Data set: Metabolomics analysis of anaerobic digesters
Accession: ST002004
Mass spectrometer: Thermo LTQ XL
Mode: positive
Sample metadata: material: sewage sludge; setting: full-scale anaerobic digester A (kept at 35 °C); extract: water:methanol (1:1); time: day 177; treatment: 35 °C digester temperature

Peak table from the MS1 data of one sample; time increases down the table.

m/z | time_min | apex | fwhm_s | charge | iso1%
146.099 | 15.32 | 9.0e3 | 8 | - | -
77.071 | 15.35 | 2.8e4 | 18 | - | -
120.966 | 15.36 | 7.8e4 | 100 | - | -
435.250 | 15.36 | 2.4e4 | 64 | - | -
96.921 | 15.36 | 1.5e4 | 62 | - | -
158.987 | 15.36 | 1.4e4 | 5 | - | -
301.983 | 15.36 | 1.3e4 | 23 | - | -
124.086 | 15.36 | 1.3e4 | 52 | - | -
82.026 | 15.36 | 1.2e4 | 20 | - | -
185.021 | 15.36 | 9.9e3 | 20 | - | -
98.000 | 15.36 | 8.8e3 | 5 | - | -
330.897 | 15.38 | 1.1e4 | 25 | - | -
86.517 | 15.38 | 1.1e4 | 9 | - | -
262.042 | 15.38 | 8.2e3 | 19 | - | -
104.107 | 15.39 | 1.8e4 | 15 | - | -
326.067 | 15.39 | 1.3e4 | 13 | - | -
168.122 | 15.39 | 9.8e3 | 40 | - | -
208.557 | 15.39 | 8.9e3 | 12 | - | -
207.488 | 15.39 | 8.7e3 | 8 | - | -
194.538 | 15.39 | 7.6e3 | 20 | - | -
326.067 | 15.40 | 1.2e4 | 33 | - | -
239.106 | 15.40 | 1.1e4 | 11 | - | -
330.336 | 15.40 | 9.6e3 | 12 | - | -
83.060 | 15.40 | 7.8e3 | 6 | - | -
200.019 | 15.42 | 4.0e4 | 19 | - | -
411.321 | 15.43 | 1.2e4 | 8 | - | -
286.106 | 15.43 | 1.0e4 | 20 | - | -
181.981 | 15.43 | 9.9e3 | 8 | - | -
59.061 | 15.45 | 3.3e4 | 4 | - | -
193.143 | 15.45 | 1.2e4 | 90 | - | -
260.957 | 15.45 | 9.9e3 | 14 | - | -
147.113 | 15.45 | 9.6e3 | 16 | - | -
98.975 | 15.46 | 5.2e4 | 6 | - | -
158.984 | 15.46 | 2.4e4 | 5 | - | -
257.967 | 15.46 | 1.6e4 | 18 | - | -
177.007 | 15.46 | 1.1e4 | 13 | - | -
261.047 | 15.46 | 8.7e3 | 9 | - | -
240.016 | 15.48 | 1.5e4 | 8 | - | -
164.099 | 15.48 | 1.4e4 | 20 | - | -
139.990 | 15.48 | 9.6e3 | 20 | - | -
